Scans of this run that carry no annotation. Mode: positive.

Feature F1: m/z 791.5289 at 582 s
strong (>30%): 791.5287
medium (5-30%): 536.2926 535.2808 184.0719

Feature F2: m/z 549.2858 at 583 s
strong (>30%): 549.2861
medium (5-30%): 546.4819 521.2932 435.2529
weak (<5%): 547.4929 522.2949 520.2485 461.2379 447.2168 436.2633 434.2463 159.1150 119.0852

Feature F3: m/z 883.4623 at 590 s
strong (>30%): 883.4623
medium (5-30%): 880.6396 879.6484 606.2378 605.2451

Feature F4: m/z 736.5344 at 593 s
strong (>30%): 736.5345
weak (<5%): 482.3090

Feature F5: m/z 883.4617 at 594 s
strong (>30%): 883.4622
medium (5-30%): 606.2370 605.2379
weak (<5%): 737.5468 736.5363 335.2554 270.9863

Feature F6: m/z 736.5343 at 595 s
strong (>30%): 736.5346
weak (<5%): 482.3094

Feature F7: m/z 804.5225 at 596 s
strong (>30%): 737.5373 736.5336
medium (5-30%): 738.5384 184.0744
weak (<5%): 758.5134

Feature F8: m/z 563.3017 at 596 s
strong (>30%): 563.3005
medium (5-30%): 535.3087 435.2514 310.3100 282.2818
weak (<5%): 561.3920 560.5266 536.3159 536.2787 535.2647 517.2546 447.2211

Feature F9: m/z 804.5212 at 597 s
strong (>30%): 737.5421 736.5341
medium (5-30%): 738.5420 184.0719
weak (<5%): 783.5687 185.0752

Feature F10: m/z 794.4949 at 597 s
strong (>30%): 737.5378 736.5343
medium (5-30%): 738.5447 737.4671 613.4829
weak (<5%): 739.5648 738.4802 517.2858

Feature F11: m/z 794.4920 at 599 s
strong (>30%): 737.5435 736.5347
medium (5-30%): 738.5414 737.4730 614.4874 519.3009 335.2595 184.0732
weak (<5%): 792.5623 613.4816

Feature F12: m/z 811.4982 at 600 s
strong (>30%): 811.4980
medium (5-30%): 635.4677 534.2761 533.2742
weak (<5%): 427.3192

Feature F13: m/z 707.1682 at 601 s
strong (>30%): 707.1706
weak (<5%): 357.0526

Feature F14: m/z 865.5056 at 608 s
strong (>30%): 798.5207 797.5181
medium (5-30%): 799.5250 519.2952
weak (<5%): 863.4899 820.5152 800.5276 559.2825 520.2957 323.1904 299.0764 259.0797

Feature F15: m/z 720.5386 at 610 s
strong (>30%): 720.5396
weak (<5%): 720.4283 719.4185

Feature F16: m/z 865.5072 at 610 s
strong (>30%): 798.5189 797.5172
medium (5-30%): 799.5267 519.2888
weak (<5%): 820.5129 819.5013 800.5292 559.2899 520.2974

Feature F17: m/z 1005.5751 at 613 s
strong (>30%): 938.5914 937.5848
medium (5-30%): 940.5994 939.5908
weak (<5%): 959.5652 938.4836 681.3461 659.3571

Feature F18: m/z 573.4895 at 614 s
strong (>30%): 573.4937
medium (5-30%): 261.2213 239.2369

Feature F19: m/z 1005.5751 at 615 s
strong (>30%): 938.5905 937.5864
medium (5-30%): 939.5936
weak (<5%): 959.5691 940.5881 938.7081 699.3519 659.3603

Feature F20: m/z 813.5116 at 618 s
strong (>30%): 813.5131
medium (5-30%): 632.5624 535.2905 533.2695 280.2612
weak (<5%): 679.4935 652.5973 650.5701 638.4791 637.4748 634.5737 633.5603 614.5477 536.2962 534.2717 505.2736 298.2774 262.2531

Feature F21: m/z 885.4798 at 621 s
strong (>30%): 885.4757
medium (5-30%): 882.6511 881.6625 607.2486 605.2284
weak (<5%): 799.5295 608.2535 606.2430

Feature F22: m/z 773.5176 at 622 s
strong (>30%): 773.5181 184.0726
medium (5-30%): 520.2984 519.2911 495.2947
weak (<5%): 496.2948 335.2578 311.2542 185.0815 86.0969

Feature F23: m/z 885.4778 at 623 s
strong (>30%): 885.4785
medium (5-30%): 882.6535 881.6522 607.2493
weak (<5%): 883.6653 799.5278 605.2303

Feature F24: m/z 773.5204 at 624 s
strong (>30%): 773.5167 184.0725
medium (5-30%): 519.2863
weak (<5%): 772.0168 520.2911 495.2924 185.0758 125.0012 86.0966

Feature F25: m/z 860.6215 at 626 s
strong (>30%): 860.6224
medium (5-30%): 801.5358 800.5482 799.5327 637.4767

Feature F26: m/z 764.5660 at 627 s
strong (>30%): 764.5656
weak (<5%): 482.3084

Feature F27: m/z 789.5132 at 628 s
strong (>30%): 789.5131
medium (5-30%): 375.2493
weak (<5%): 787.1964 786.1832 437.2482 184.0771

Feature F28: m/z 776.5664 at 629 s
strong (>30%): 776.5653 184.0728
weak (<5%): 774.5297 773.5239 615.5075 496.3178 356.0620 355.0701 337.2722 285.0122 185.0757 124.9989 86.0961

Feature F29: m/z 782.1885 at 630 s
strong (>30%): 782.1914 184.0734
medium (5-30%): 779.5483 778.5677 185.0787 125.0011
weak (<5%): 780.5357 186.0780 86.0980

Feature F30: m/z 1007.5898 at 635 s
strong (>30%): 940.6061 939.6011
medium (5-30%): 941.6127 811.4910
weak (<5%): 942.6116 838.4944 837.5102

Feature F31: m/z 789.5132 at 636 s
strong (>30%): 789.5132
medium (5-30%): 533.2726 511.2873
weak (<5%): 787.5292 655.4919 617.5148 615.4856 614.4799 613.4771 535.2831 534.2767 512.2903 489.2865 483.2953 261.2195 255.0497

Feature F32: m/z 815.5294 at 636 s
strong (>30%): 815.5291
medium (5-30%): 813.5038 812.4968 811.4996 556.2623 536.2903 535.2909
weak (<5%): 639.4948 555.2587 534.2674 533.2669 507.2898 313.2793

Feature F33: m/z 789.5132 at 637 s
strong (>30%): 789.5145
medium (5-30%): 787.5347 534.2736 533.2733 511.2880
weak (<5%): 614.5034 613.4814 512.2936 199.0207

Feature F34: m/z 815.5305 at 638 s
strong (>30%): 815.5281
medium (5-30%): 812.4965 639.4971 576.4959 537.3024 533.2745
weak (<5%): 748.5765 555.2527 535.2754 261.2221

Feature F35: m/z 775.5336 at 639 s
strong (>30%): 775.5341
medium (5-30%): 184.0740
weak (<5%): 185.0785

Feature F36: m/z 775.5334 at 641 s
strong (>30%): 775.5333
medium (5-30%): 184.0729
weak (<5%): 185.0738

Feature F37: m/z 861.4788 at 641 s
strong (>30%): 861.4759
medium (5-30%): 859.0820 858.5734 858.0774 857.5737 605.2416 583.2525
weak (<5%): 859.5812 801.5603 778.5867 606.2390

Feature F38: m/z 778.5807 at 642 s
strong (>30%): 778.5808
medium (5-30%): 775.5349 184.0731
weak (<5%): 776.5344 776.4317 601.5157 496.3227 348.2900 342.3065 341.3069 335.2556 261.2233 185.0768

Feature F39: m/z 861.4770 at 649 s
strong (>30%): 861.4774
medium (5-30%): 801.5502 605.2375 583.2510
weak (<5%): 859.5864 859.4941 859.0817 858.0777 803.5497 802.5517 639.5027 607.2374 606.2372 584.2593 519.2881 329.0250 323.1941 270.9831

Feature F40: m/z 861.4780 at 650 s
strong (>30%): 861.4777
medium (5-30%): 605.2380 583.2520
weak (<5%): 859.0770 858.5704 802.5510 801.5438 662.6127 606.2457 584.2589 329.0293 301.2124 270.9868

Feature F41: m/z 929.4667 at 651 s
strong (>30%): 862.6414 862.4771 861.4775
medium (5-30%): 864.6428 863.6403 863.4799
weak (<5%): 929.4679 864.4855 605.2311

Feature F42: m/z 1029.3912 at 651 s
strong (>30%): 862.6411 862.4814 861.4761
medium (5-30%): 863.6394 863.4809
weak (<5%): 864.6514 864.4854 635.4675 583.2483

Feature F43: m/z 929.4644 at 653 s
strong (>30%): 862.4810 861.4769
medium (5-30%): 864.4849 863.6379 863.4780 862.6426
weak (<5%): 929.4644 864.6445 635.4574 583.2477

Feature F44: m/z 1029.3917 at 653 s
strong (>30%): 862.4815 861.4778
medium (5-30%): 863.6425 863.4828 862.6337
weak (<5%): 864.4847 605.2356

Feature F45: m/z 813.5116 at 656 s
strong (>30%): 813.5099
medium (5-30%): 558.2704 557.2746 533.2709
weak (<5%): 795.5025 634.5807 535.2883 534.2773 355.0753 325.2091

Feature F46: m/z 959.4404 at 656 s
strong (>30%): 792.5322 791.5291
medium (5-30%): 888.6492 813.5187 793.5330
weak (<5%): 888.4996 887.4902

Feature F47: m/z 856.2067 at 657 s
strong (>30%): 856.2089 853.5638 605.2357 583.2579

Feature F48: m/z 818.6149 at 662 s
strong (>30%): 818.6110
medium (5-30%): 816.5626 815.5705 641.5073 539.3203 533.2766

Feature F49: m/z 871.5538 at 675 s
strong (>30%): 804.5689 803.5676
medium (5-30%): 805.5746
weak (<5%): 519.2902 295.8969

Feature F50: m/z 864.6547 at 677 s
strong (>30%): 864.6550
medium (5-30%): 862.4778 861.4803 803.5594
weak (<5%): 804.5740 226.9510

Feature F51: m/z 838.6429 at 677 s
strong (>30%): 838.6383
medium (5-30%): 680.6163 662.6061
weak (<5%): 681.6307 663.6160 644.5888 613.4709 359.9930 317.8785 280.2620

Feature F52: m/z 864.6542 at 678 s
strong (>30%): 864.6553
weak (<5%): 862.4822 861.4769 803.5513

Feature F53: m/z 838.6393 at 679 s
strong (>30%): 838.6395
medium (5-30%): 662.6109
weak (<5%): 835.5932 681.6214 680.6179 663.6098 644.5967 298.2769 280.2636 263.2505 262.2542

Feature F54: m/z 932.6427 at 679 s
strong (>30%): 865.6586 864.6545
medium (5-30%): 866.6596
weak (<5%): 930.6226 930.2247 887.6259 886.6355 867.6720 864.7855 864.4833 861.4746

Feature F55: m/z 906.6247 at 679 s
strong (>30%): 839.6439 838.6381
medium (5-30%): 840.6469
weak (<5%): 903.5782 861.6132 841.6520 426.2639

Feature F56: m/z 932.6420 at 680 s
strong (>30%): 865.6577 864.6543
medium (5-30%): 930.2301 866.6623
weak (<5%): 931.1173 930.6266 929.2130 888.6577 887.6467 886.6393 867.6633 865.8019 862.4760 861.4820

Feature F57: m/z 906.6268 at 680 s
strong (>30%): 839.6414 838.6379
medium (5-30%): 840.6453
weak (<5%): 903.5602 861.6180 860.6186 841.6442 839.7527 838.5502

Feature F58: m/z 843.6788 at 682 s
strong (>30%): 840.6465 839.6404 680.6166 663.6125 662.6089 280.2629
medium (5-30%): 841.6509 841.5524 682.6315 681.6219 664.6188 645.5956 644.5961 424.3798 316.2870 298.2723 263.2440 262.2516

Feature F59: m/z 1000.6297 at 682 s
strong (>30%): 865.6595 864.6575
medium (5-30%): 866.6651
weak (<5%): 867.6699 838.6251 541.1232

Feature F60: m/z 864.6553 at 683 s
strong (>30%): 864.6548
weak (<5%): 861.4745

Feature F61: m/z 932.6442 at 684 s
strong (>30%): 865.6592 864.6554
medium (5-30%): 930.2263 929.2255 866.6625
weak (<5%): 930.6273 888.6404 887.6372 886.6352 867.6644 864.5170

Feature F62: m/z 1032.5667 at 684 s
strong (>30%): 865.6580 864.6548
medium (5-30%): 866.6581 839.6387 838.6415
weak (<5%): 867.6599

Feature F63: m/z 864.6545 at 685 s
strong (>30%): 864.6550
weak (<5%): 861.4781

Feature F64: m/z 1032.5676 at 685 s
strong (>30%): 865.6596 864.6553
medium (5-30%): 866.6636 839.6506 838.6360
weak (<5%): 867.6727

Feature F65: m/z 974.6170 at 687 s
strong (>30%): 839.6431 838.6412
medium (5-30%): 840.6407
weak (<5%): 842.5377

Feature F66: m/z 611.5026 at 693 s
strong (>30%): 611.5004 333.2041
medium (5-30%): 335.1902 334.2102 283.2664 195.9708
weak (<5%): 368.9474 317.8736

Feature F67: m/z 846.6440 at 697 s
strong (>30%): 846.6423
medium (5-30%): 779.5668 569.2758
weak (<5%): 780.5598 664.6187 662.6136 570.2758

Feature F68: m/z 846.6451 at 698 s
strong (>30%): 846.6447
weak (<5%): 779.5573 663.6110 570.2823 569.2780 568.2662 226.9522

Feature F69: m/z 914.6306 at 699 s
strong (>30%): 847.6476 846.6461
medium (5-30%): 868.6273 852.6534 848.6502 226.9536
weak (<5%): 869.6351

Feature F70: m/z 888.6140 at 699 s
strong (>30%): 821.6326 820.6303
medium (5-30%): 842.6118 823.6323 822.6317 593.2840

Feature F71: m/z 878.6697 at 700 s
strong (>30%): 878.6694
medium (5-30%): 821.6348 820.6326
weak (<5%): 820.5896

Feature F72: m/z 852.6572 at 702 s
strong (>30%): 852.6544
medium (5-30%): 849.6525 848.6481
weak (<5%): 849.5938 694.6368 677.6335 676.6220 280.2642 262.2544

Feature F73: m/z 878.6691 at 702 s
strong (>30%): 878.6694
medium (5-30%): 820.6300 217.1028
weak (<5%): 821.6284

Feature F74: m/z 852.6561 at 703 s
strong (>30%): 852.6530
medium (5-30%): 849.6485 848.6516
weak (<5%): 850.6539 685.4394 676.6228 280.2616

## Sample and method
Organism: Camellia sinensis
Instrument: maXis
Study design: Untargeted LC-MS/MS metabolomics of commercial tea products (green, black, white, oolong, pu'er, matcha), comparing tea brewed in hot water for different times with ethanol-extracted dry tea leaves. Designed as a food metabolomics class project.
Material: dry tea leaves
Extract: ethanol-water (19:1)
Treatment: no brewing (dry leaves)
Method: C18 RP-UHPLC, maXis Impact HD, ESI positive
Brand: Numi
Strain: Pu'er tea
Data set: Sytem wide MS class 2018 Food group 5 tea
Keywords: tea, food, GFOP
